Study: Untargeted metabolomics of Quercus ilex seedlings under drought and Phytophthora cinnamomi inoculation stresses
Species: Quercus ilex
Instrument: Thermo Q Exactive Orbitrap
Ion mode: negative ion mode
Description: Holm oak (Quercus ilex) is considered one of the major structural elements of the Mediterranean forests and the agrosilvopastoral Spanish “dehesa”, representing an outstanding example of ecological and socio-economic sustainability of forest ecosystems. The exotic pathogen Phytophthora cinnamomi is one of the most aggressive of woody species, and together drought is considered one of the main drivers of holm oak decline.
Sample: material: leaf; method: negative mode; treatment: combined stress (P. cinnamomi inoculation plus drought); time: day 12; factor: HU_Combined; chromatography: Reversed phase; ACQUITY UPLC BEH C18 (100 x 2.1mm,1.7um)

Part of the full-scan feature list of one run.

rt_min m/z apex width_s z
0.56 452.9973 1.2e6 3 -
0.56 435.1251 1.2e6 3 -
0.56 379.0546 1.1e6 3 -
0.56 136.8915 9.4e5 2 -
0.56 497.1301 7.6e5 3 -
0.56 217.0351 4.5e6 4 -
0.56 405.1009 3.8e6 3 -
0.56 745.1716 2.4e6 2 -
0.56 290.0880 1.8e6 2 -
0.56 228.9807 1.7e6 5 -
0.56 145.0140 1.2e6 4 -
0.56 204.0508 1.1e6 5 -
0.56 178.0436 1.1e6 4 -
0.56 112.0120 1.0e6 4 -
0.56 222.9682 8.5e5 3 -
0.56 220.0824 8.0e5 3 -
0.57 131.0348 6.5e6 2 -
0.57 103.0036 3.9e6 7 -
0.57 238.9935 2.2e6 3 -
0.57 247.0267 2.0e6 2 -
0.57 112.9810 1.5e6 1 -
0.57 126.0041 1.4e6 4 -
0.57 443.1402 1.3e6 3 -
0.57 78.9589 7.9e6 3 -
0.57 311.0052 4.9e6 3 -
0.57 194.9271 3.6e6 3 -
0.57 327.0355 1.8e6 3 -
0.57 216.9187 1.2e6 8 -
0.58 194.9367 4.2e6 4 -
0.58 224.9260 2.8e6 3 -
0.58 216.9091 2.8e6 3 -
0.58 216.0510 2.1e6 3 -
0.58 189.8150 8.7e5 2 -
0.58 288.9871 6.5e6 3 -
0.58 347.0591 4.1e6 3 1
0.58 196.8946 3.6e6 3 -
0.58 112.9812 1.6e6 1 -
0.58 435.9943 1.5e6 3 -
0.58 209.0580 1.4e6 3 -
0.58 220.0541 1.2e6 13 -
0.58 405.0646 9.4e5 2 -
0.59 133.0094 4.9e6 6 -
0.59 389.9893 3.0e6 3 1
0.59 310.9688 1.8e6 4 -
0.59 311.0146 1.2e6 3 -
0.59 487.1302 1.0e6 3 -
0.59 126.9492 7.8e5 5 -
0.59 78.9590 7.2e6 5 -
0.59 230.9818 1.8e6 4 -
0.59 377.9887 1.5e6 4 -
0.59 247.0219 1.2e6 5 -
0.60 230.9908 6.4e6 4 -
0.60 133.0099 3.5e6 3 -
0.60 252.9634 3.3e6 4 -
0.60 351.0736 2.3e6 5 -
0.60 112.9815 1.9e6 3 -
0.60 259.0432 1.5e6 3 -
0.60 291.0529 5.4e6 5 1
0.60 379.0674 1.2e6 7 -
0.61 274.0251 6.5e6 5 1
0.61 321.0824 5.2e6 4 1
0.61 347.0228 2.2e6 3 -
0.61 333.0269 1.9e6 3 -
0.61 290.0564 1.3e6 5 -
0.61 331.9474 6.3e6 3 1
0.61 91.0036 6.1e6 6 -
0.61 135.0184 5.8e6 2 -
0.61 289.0170 5.5e6 3 1
0.61 377.9523 1.2e6 4 -
0.61 271.0223 9.1e5 5 -
0.61 350.9497 8.6e5 3 -
0.62 173.0453 7.8e6 7 1
0.62 119.0348 5.1e6 5 -
0.62 232.9392 4.4e6 5 -
0.62 319.9469 1.4e6 3 -
0.62 419.0608 1.3e6 4 -
0.62 281.0876 5.8e6 4 1
0.62 175.0611 4.2e6 8 -
0.62 605.1931 3.5e6 3 1
0.62 252.9729 2.7e6 4 -
0.62 389.9529 1.4e6 3 -
0.62 201.0014 1.2e6 3 -
0.63 305.0680 2.2e6 4 -
0.63 231.9309 9.9e5 3 -
0.64 133.0503 1.1e6 3 -
0.64 631.0570 7.6e5 3 -
0.65 343.1239 9.8e5 8 -
0.65 122.0246 8.9e5 8 -
0.65 91.0036 5.8e6 3 -
0.65 277.0536 3.0e6 10 1
0.65 304.0788 1.2e6 3 1
0.66 210.9623 5.3e6 5 -
0.66 171.0298 1.3e6 4 -
0.66 212.9106 9.2e5 5 -
0.66 315.0720 7.6e5 4 1
0.67 159.0297 3.4e6 13 1
0.67 331.0668 2.7e6 6 -
0.67 181.0176 1.3e6 4 -
0.67 320.0982 8.0e5 3 1
0.67 261.0377 1.9e6 5 -
